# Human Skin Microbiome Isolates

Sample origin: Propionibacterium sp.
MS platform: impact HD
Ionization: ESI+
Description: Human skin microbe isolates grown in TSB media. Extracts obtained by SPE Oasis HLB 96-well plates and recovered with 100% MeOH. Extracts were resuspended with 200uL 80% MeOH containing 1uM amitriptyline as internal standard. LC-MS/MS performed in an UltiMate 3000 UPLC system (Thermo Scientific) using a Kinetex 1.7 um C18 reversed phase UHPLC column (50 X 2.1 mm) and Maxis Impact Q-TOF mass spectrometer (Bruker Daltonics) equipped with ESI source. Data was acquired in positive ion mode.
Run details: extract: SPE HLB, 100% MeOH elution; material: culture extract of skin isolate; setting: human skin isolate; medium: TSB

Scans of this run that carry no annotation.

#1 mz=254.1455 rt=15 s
# Vs above 70% of base peak
195.093
# S 30-70%
167.095
# M 10-30%
194.109 125.044 98.029
# W below 10%
254.146 196.096 166.111 122.069 70.030

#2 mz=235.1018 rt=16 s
# Vs above 70% of base peak
110.042
# S 30-70%
235.102
# M 10-30%
162.079
# W below 10%
217.090 207.105 166.038 154.050 121.012 111.045 93.013 83.028 82.019 81.011 70.030

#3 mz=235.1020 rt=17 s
# Vs above 70% of base peak
110.042
# S 30-70%
235.102
# M 10-30%
162.079
# W below 10%
217.090 207.105 166.038 154.050 121.012 111.045 93.013 83.027 82.019 81.011 70.030

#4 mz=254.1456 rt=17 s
# Vs above 70% of base peak
195.093
# S 30-70%
167.095
# M 10-30%
194.109 125.044 98.029
# W below 10%
254.145 196.096 166.111 122.069 70.030

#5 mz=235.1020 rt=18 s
# Vs above 70% of base peak
110.042
# S 30-70%
235.102
# M 10-30%
162.079
# W below 10%
217.090 207.105 166.039 154.049 121.012 111.046 93.013 83.027 82.019 81.011 70.030

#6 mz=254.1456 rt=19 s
# Vs above 70% of base peak
195.093
# S 30-70%
167.095
# M 10-30%
194.108 125.044 98.029
# W below 10%
254.145 196.096 168.098 166.111 122.068 110.042 70.030

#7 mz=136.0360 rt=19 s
# Vs above 70% of base peak
119.007
# S 30-70%
136.036
# M 10-30%
91.993
# W below 10%
120.009 109.021 94.009

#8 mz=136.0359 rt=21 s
# Vs above 70% of base peak
119.007
# S 30-70%
136.035
# M 10-30%
91.992
# W below 10%
120.010 110.006 109.021 94.009 91.022

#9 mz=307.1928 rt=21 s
# Vs above 70% of base peak
129.076 84.048
# S 30-70%
183.128 130.059
# M 10-30%
260.181 240.119 209.073 208.089 205.078 181.076 180.091 155.058 147.088 136.049 110.042 86.064 70.030
# W below 10%
239.134 222.105 212.121 211.126 205.019 195.092 187.007 139.061 127.059 115.058 84.011

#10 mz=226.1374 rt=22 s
# Vs above 70% of base peak
209.109 125.044
# S 30-70%
154.050
# M 10-30%
181.112 84.048 70.030
# W below 10%
226.137 210.112 153.042 136.086 126.048 112.047 98.029

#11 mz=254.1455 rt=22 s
# Vs above 70% of base peak
195.093
# S 30-70%
167.095
# M 10-30%
194.108 125.044 98.029
# W below 10%
254.146 196.096 168.099 166.111 122.069 70.030

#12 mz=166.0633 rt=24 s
# Vs above 70% of base peak
120.053 103.024
# M 10-30%
91.022
# W below 10%
121.056 104.028 93.038 79.020 77.005

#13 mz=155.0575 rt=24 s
# Vs above 70% of base peak
155.058 70.030
# S 30-70%
127.060 82.032
# M 10-30%
99.060 85.006
# W below 10%
153.040 138.028 136.050 136.005 130.038 123.029 114.014 110.032 108.049 98.029 91.023 83.037 80.015 72.902 71.033

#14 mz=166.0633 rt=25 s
# Vs above 70% of base peak
120.053 103.024
# M 10-30%
91.023
# W below 10%
121.056 104.027 93.039 79.020 77.004

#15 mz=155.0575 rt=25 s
# Vs above 70% of base peak
155.058 70.030
# S 30-70%
127.059 82.032
# M 10-30%
98.029 85.007
# W below 10%
153.038 138.028 136.051 132.932 128.062 115.025 114.015 110.035 108.050 99.062 94.034 92.988 84.047 83.040 80.014 72.902 71.034

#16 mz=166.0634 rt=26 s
# Vs above 70% of base peak
120.053 103.024
# M 10-30%
91.022
# W below 10%
121.056 104.027 93.038 79.021 77.004

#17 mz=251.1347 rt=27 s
# Vs above 70% of base peak
195.093
# S 30-70%
167.095 110.042
# M 10-30%
125.044 98.029
# W below 10%
251.134 196.096 194.108 178.112 122.069 70.030

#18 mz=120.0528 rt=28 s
# Vs above 70% of base peak
103.024
# S 30-70%
91.022
# M 10-30%
120.051 105.015 104.027 95.019 77.005
# W below 10%
118.035 117.031 102.017 93.038 92.025 78.011 65.001

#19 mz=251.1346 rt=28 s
# Vs above 70% of base peak
195.093
# S 30-70%
167.095 110.042
# M 10-30%
178.112 125.044 98.029
# W below 10%
251.135 196.096 194.108 166.038 122.069 93.013 70.030

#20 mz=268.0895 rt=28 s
# Vs above 70% of base peak
136.036
# M 10-30%
211.125 183.128
# W below 10%
137.038 121.057 120.053 110.042 98.029

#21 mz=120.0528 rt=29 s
# Vs above 70% of base peak
103.024 91.022
# S 30-70%
77.004
# M 10-30%
120.052 118.037 105.014 104.027 102.018 95.017 92.027 78.010
# W below 10%
93.036 81.001

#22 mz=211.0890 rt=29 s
# Vs above 70% of base peak
211.089 114.026 98.029
# S 30-70%
86.027 70.030
# M 10-30%
168.032 165.080 138.102 110.042 84.048 68.014
# W below 10%
193.077 186.045 183.129 181.076 170.047 167.094 154.051 146.036 137.082 130.974 125.043 120.053 120.016 118.036 96.013 91.022 84.011

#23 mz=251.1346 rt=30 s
# Vs above 70% of base peak
195.093
# S 30-70%
167.095 110.042
# M 10-30%
178.112 125.044 98.030
# W below 10%
251.134 196.096 194.108 154.050 148.988 136.050 130.975 129.075 122.068 120.052 84.048 83.027 82.019 70.030

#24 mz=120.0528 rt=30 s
# Vs above 70% of base peak
103.024 91.023
# S 30-70%
77.005
# M 10-30%
120.053 105.014 104.027 95.018
# W below 10%
118.036 102.015 93.027 92.025 81.002 80.016

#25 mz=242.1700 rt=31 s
# Vs above 70% of base peak
225.142 141.077
# S 30-70%
197.145 181.075 152.119 113.079 112.047 84.048
# M 10-30%
180.117 170.083 169.074 129.076 125.044 114.014 113.005 110.042 86.064 85.008
# W below 10%
242.171 226.145 153.078 142.082 120.052 112.000 110.068 98.945 96.050 70.030

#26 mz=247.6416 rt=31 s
# Vs above 70% of base peak
110.042
# S 30-70%
181.076 84.048
# M 10-30%
231.105 178.112 166.038 156.053 125.044 70.030
# W below 10%
235.105 234.107 223.137 182.080 176.096 167.000 158.036 148.987 141.077 138.041 130.975 129.076 122.043 121.036 120.052 116.042 111.045 103.024 86.064

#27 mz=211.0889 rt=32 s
# Vs above 70% of base peak
211.089 114.026 98.029
# S 30-70%
86.027 70.030
# M 10-30%
168.034 154.050 138.101 84.048 68.014
# W below 10%
183.128 170.049 167.095 165.079 155.129 146.035 134.034 125.045 120.052 118.038 115.029 114.064 110.041 103.025 96.013 91.022 86.064 84.011

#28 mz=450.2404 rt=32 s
# Vs above 70% of base peak
450.241
# S 30-70%
303.165 286.137 240.129 157.085 112.058
# M 10-30%
433.213 277.107 276.120 175.097 166.064 140.056 129.075 120.053 115.058 70.030
# W below 10%
434.215 304.168 287.140 285.153 268.124 257.158 231.097 226.101 191.061 181.075 136.036 127.060

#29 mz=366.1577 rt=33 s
# Vs above 70% of base peak
203.083 136.050
# S 30-70%
110.042 70.030
# M 10-30%
169.075 166.039 129.075 127.060
# W below 10%
305.137 251.134 235.102 234.109 211.090 204.087 197.108 178.112 169.111 156.053 155.058 147.019 141.076 137.053 120.053 119.021 115.058 96.049 86.064 84.048

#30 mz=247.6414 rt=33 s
# Vs above 70% of base peak
110.042
# S 30-70%
181.076 84.048
# M 10-30%
235.103 231.106 182.079 178.112 166.038 130.975 129.076 125.044 116.042 70.030
# W below 10%
234.108 223.136 201.083 191.002 183.090 176.097 158.036 156.054 153.078 148.989 141.075 120.053 111.045 95.029 86.064

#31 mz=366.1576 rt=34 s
# Vs above 70% of base peak
203.083 136.049
# S 30-70%
70.030
# M 10-30%
169.075 155.058 129.075 127.059 119.021 110.042
# W below 10%
235.103 233.111 204.086 201.104 197.109 188.050 172.086 169.112 156.055 147.021 146.034 144.056 141.077 137.052 120.053 115.058 91.022 86.064 84.048

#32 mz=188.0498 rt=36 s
# Vs above 70% of base peak
118.037
# S 30-70%
143.048 115.025
# M 10-30%
146.035 144.055 142.040 117.030 91.022
# W below 10%
170.038 120.052 119.041 116.032 103.023

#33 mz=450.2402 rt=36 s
# Vs above 70% of base peak
450.240 303.166
# S 30-70%
433.213 286.139 240.130 157.084 129.075
# M 10-30%
285.153 277.107 276.122 268.125 231.095 211.090 188.049 181.076 171.054 166.064 155.057 147.053 140.056 136.036 127.060 120.053 115.058 112.057 110.041 84.049 70.030

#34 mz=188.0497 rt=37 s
# Vs above 70% of base peak
143.048 118.037
# S 30-70%
115.026
# M 10-30%
146.035 144.054 142.040 117.030 91.022
# W below 10%
170.038 155.036 127.028 119.040 116.032 103.024

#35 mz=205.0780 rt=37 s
# Vs above 70% of base peak
146.035 118.037
# S 30-70%
144.055 143.048
# M 10-30%
170.037 159.068 142.040 132.054 130.038 117.030 115.026
# W below 10%
188.050 147.038 119.040 116.030 91.022

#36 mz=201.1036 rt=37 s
# Vs above 70% of base peak
118.037
# S 30-70%
146.035 143.048
# M 10-30%
170.038 144.055 142.040 132.054 130.038 117.029 115.026 98.945 91.023 86.064
# W below 10%
159.068 155.037 140.023 116.957 116.027 110.041 84.048

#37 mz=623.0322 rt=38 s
# Vs above 70% of base peak
623.031 540.004
# S 30-70%
558.014 477.984
# M 10-30%
541.005 475.990 455.982 415.965 413.970 393.963 331.943
# W below 10%
457.977 395.960 373.957 353.945 351.950 333.938 329.947 309.939 291.924 290.914 289.931 287.934 269.924 125.965

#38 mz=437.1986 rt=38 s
# Vs above 70% of base peak
203.083 136.050
# M 10-30%
212.121 207.093 188.050 156.054 155.058 127.060 110.042 70.030
# W below 10%
269.146 244.112 235.096 226.102 208.096 205.080 204.086 189.063 171.053 169.111 169.076 146.035 141.076 137.053 129.076 115.058 86.064

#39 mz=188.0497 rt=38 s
# Vs above 70% of base peak
143.048 118.037
# S 30-70%
115.026
# M 10-30%
146.035 144.055 142.040 117.029 91.022
# W below 10%
170.037 155.037 119.040 116.031

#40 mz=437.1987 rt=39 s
# Vs above 70% of base peak
203.083 136.050
# S 30-70%
188.050
# M 10-30%
269.147 212.120 207.093 204.086 156.053 155.058 146.036 127.060 115.058 110.042 70.030
# W below 10%
254.135 235.098 226.102 205.077 201.104 189.058 169.112 169.074 143.093 141.078 137.053 129.076 120.053 86.064

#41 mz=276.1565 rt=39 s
# Vs above 70% of base peak
259.129 175.064 120.053 91.022
# S 30-70%
231.132 186.107 136.050 84.048
# M 10-30%
203.062 147.067 130.038 129.076 119.021 116.042 113.006 112.048
# W below 10%
276.156 260.132 214.104 204.069 168.067 158.037 146.035 121.056 110.042 107.019 103.024 70.030

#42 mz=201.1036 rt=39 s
# Vs above 70% of base peak
118.037
# S 30-70%
146.035 143.048 115.026
# M 10-30%
170.038 144.056 142.040 132.054 130.038 117.029 91.022
# W below 10%
188.050 159.068 155.037 98.944 86.063

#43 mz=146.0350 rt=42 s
# Vs above 70% of base peak
117.029 91.022
# S 30-70%
143.047 118.037
# M 10-30%
144.054 115.025 113.000
# W below 10%
144.022 127.027 116.029 111.993 103.023 92.026 90.014 89.007 65.003

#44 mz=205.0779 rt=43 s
# Vs above 70% of base peak
118.037
# S 30-70%
146.035 144.055 143.048
# M 10-30%
170.038 159.068 142.040 132.054 130.039 117.030 115.026 91.022
# W below 10%
188.050 147.038 119.040 116.030

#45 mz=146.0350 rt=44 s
# Vs above 70% of base peak
117.029 91.022
# S 30-70%
118.036
# M 10-30%
144.054 143.048 115.025
# W below 10%
142.039 127.026 119.039 116.025 113.000 92.027 90.013 89.006 65.002

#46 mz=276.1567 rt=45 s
# Vs above 70% of base peak
175.065 120.053 91.022
# S 30-70%
259.128 231.132 186.107 84.048
# M 10-30%
203.063 147.067 130.038 113.006 112.047
# W below 10%
276.157 260.132 232.136 214.104 187.110 176.069 168.067 157.053 146.036 143.059 129.075 121.057 119.044 110.043 103.025 92.026

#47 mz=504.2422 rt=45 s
# Vs above 70% of base peak
244.113
# S 30-70%
147.052
# M 10-30%
245.116 233.111 227.085 70.030
# W below 10%
407.185 276.156 261.107 234.115 136.049 130.023

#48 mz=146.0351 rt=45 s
# Vs above 70% of base peak
117.029 91.023
# S 30-70%
144.055 143.048 118.037
# M 10-30%
115.025 90.014
# W below 10%
142.040 129.030 128.025 127.026 119.040 116.029 103.025 92.026 89.006 65.003

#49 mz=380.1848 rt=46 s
# Vs above 70% of base peak
156.053 110.042
# M 10-30%
380.184 197.108 86.064
# W below 10%
269.145 188.049 173.106 157.056 136.049 129.076 120.054 111.045 93.012 84.011

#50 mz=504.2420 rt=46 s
# Vs above 70% of base peak
244.113
# S 30-70%
147.052
# M 10-30%
245.116 233.111 227.085 136.049 130.023 70.030
# W below 10%
407.185 261.108 234.115

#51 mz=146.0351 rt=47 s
# Vs above 70% of base peak
117.029 91.022
# S 30-70%
144.054 143.047 118.037
# M 10-30%
115.026 92.026
# W below 10%
142.038 128.025 127.028 119.038 116.030 90.014 89.006 65.003
